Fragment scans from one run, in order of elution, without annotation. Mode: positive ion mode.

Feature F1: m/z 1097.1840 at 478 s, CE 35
120.0803 = 30%
129.1019 = 14%
136.0751 = 20%
147.0759 = 21%
178.2837 = 30%
178.2939 = 22%
248.1235 = 22%
398.2028 = 20%
416.2130 = 57%
417.2159 = 14%
1084.8020 = 14%
1085.0586 = 16%
1085.4342 = 20%
1086.8048 = 20%
1086.9307 = 48%
1087.0566 = 78%
1087.1825 = 100%
1087.3088 = 92%
1087.4344 = 81%
1087.5588 = 74%
1087.6826 = 47%
1087.8118 = 22%

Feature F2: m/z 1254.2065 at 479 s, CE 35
120.0803 = 5%
129.1018 = 6%
136.0752 = 5%
138.0536 = 4%
147.0760 = 4%
178.2847 = 6%
248.1236 = 9%
270.1444 = 4%
398.2027 = 4%
416.2138 = 19%
417.2165 = 5%
440.2135 = 6%
1242.0667 = 31%
1242.2107 = 57%
1242.3539 = 91%
1242.4977 = 99%
1242.6412 = 100%
1242.7844 = 81%
1242.9269 = 55%
1243.0697 = 36%
1243.2142 = 20%
1243.3569 = 8%

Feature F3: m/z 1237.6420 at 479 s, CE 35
120.0803 = 6%
129.1018 = 5%
136.0753 = 4%
137.4981 = 4%
137.5139 = 3%
137.5299 = 3%
138.0546 = 3%
147.0759 = 3%
178.2915 = 9%
248.1235 = 6%
270.1441 = 4%
398.2022 = 3%
416.2133 = 17%
417.2161 = 4%
422.2031 = 3%
440.2135 = 6%
1185.1377 = 4%
1227.3619 = 3%
1231.1953 = 4%
1231.4873 = 3%
1235.6774 = 3%
1237.6382 = 100%

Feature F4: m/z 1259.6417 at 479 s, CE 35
120.0804 = 5%
129.1018 = 7%
136.0752 = 6%
138.0544 = 3%
139.9423 = 3%
139.9582 = 4%
147.0759 = 4%
178.2848 = 4%
248.1236 = 8%
270.1444 = 4%
398.2026 = 6%
416.2133 = 25%
440.2126 = 6%
1247.0187 = 4%
1247.9200 = 8%
1248.0687 = 10%
1248.2104 = 8%
1248.3541 = 8%
1248.4973 = 9%
1248.6394 = 8%
1255.6858 = 3%
1259.6372 = 100%

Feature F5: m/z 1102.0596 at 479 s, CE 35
120.0803 = 17%
136.0752 = 12%
147.0760 = 19%
178.2818 = 12%
178.2917 = 32%
248.1234 = 19%
416.2132 = 46%
440.2125 = 9%
702.3416 = 12%
1097.7981 = 11%
1099.6792 = 11%
1099.8115 = 12%
1099.9290 = 16%
1100.1904 = 15%
1100.4332 = 13%
1102.0581 = 100%

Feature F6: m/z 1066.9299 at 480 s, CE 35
120.0803 = 64%
129.1017 = 33%
136.0751 = 42%
138.0544 = 67%
169.0965 = 25%
178.2896 = 23%
204.0859 = 50%
274.0914 = 33%
288.1549 = 85%
366.1382 = 38%
1052.1716 = 28%
1063.6599 = 29%
1064.4182 = 32%
1064.5604 = 47%
1064.6760 = 27%
1064.8009 = 27%
1064.9128 = 26%
1065.0460 = 35%
1066.9310 = 100%

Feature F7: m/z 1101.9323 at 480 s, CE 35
120.0803 = 26%
129.1019 = 12%
136.0753 = 21%
147.0759 = 20%
178.2863 = 58%
248.1237 = 24%
398.2018 = 10%
416.2133 = 59%
417.2146 = 12%
702.3411 = 17%
1077.9133 = 11%
1099.5356 = 12%
1099.9290 = 18%
1100.0483 = 20%
1100.1821 = 41%
1100.3074 = 21%
1101.9319 = 100%

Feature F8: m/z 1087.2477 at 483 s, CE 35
120.0804 = 37%
130.0494 = 13%
136.0753 = 32%
147.0760 = 34%
178.2832 = 21%
178.2931 = 23%
248.1238 = 45%
270.1442 = 12%
398.2031 = 23%
416.2139 = 100%
417.2164 = 20%
544.2719 = 13%
684.3322 = 11%
702.3409 = 38%
703.3434 = 12%
815.4248 = 11%
1081.5602 = 12%
1082.7960 = 12%
1083.6101 = 12%
1084.5538 = 13%
1084.8735 = 14%
1085.4094 = 13%

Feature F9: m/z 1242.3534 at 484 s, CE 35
120.0804 = 15%
130.0494 = 11%
136.0753 = 12%
138.0296 = 8%
138.0376 = 10%
138.0453 = 11%
138.0532 = 8%
147.0760 = 23%
178.2892 = 23%
248.1236 = 35%
270.1442 = 12%
398.2026 = 15%
416.2135 = 100%
417.2164 = 17%
544.2713 = 8%
684.3291 = 9%
702.3401 = 24%
703.3438 = 8%
815.4238 = 12%
1235.4971 = 8%
1238.1907 = 11%
1239.2831 = 10%

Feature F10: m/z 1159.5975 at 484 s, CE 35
120.0803 = 27%
136.0751 = 19%
147.0760 = 34%
178.2897 = 57%
248.1234 = 35%
398.2028 = 21%
416.2131 = 100%
417.2153 = 17%
645.3203 = 12%
684.3295 = 13%
702.3386 = 28%
815.4247 = 14%
944.4679 = 11%
1152.4337 = 15%
1154.9880 = 14%
1155.7013 = 11%
1155.8474 = 15%
1156.0220 = 18%
1156.5890 = 13%

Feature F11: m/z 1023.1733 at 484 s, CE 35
120.0803 = 49%
130.0495 = 19%
136.0752 = 34%
147.0759 = 40%
178.2857 = 74%
178.2954 = 15%
248.1236 = 40%
398.2021 = 24%
416.2132 = 100%
417.2164 = 23%
544.2710 = 15%
684.3289 = 16%
702.3400 = 41%
1018.2484 = 15%
1019.1447 = 15%

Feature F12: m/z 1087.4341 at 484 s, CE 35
120.0804 = 30%
136.0751 = 26%
147.0760 = 36%
178.2854 = 66%
248.1235 = 40%
398.2029 = 24%
416.2133 = 100%
417.2165 = 22%
702.3405 = 38%
703.3438 = 16%
1082.9802 = 19%
1083.1154 = 17%
1083.2509 = 15%
1085.3698 = 16%
1087.4181 = 50%

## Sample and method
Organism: Homo sapiens
Acquired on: Thermo Orbitrap Fusion Lumos Tribrid
Treatment: CD19 CAR T cell therapy
Method: reversed-phase positive
Material: bone marrow serum
Clinical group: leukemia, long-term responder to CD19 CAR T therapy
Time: day 28 after CAR T infusion
Sample: sample source: Bone marrow serum
Study: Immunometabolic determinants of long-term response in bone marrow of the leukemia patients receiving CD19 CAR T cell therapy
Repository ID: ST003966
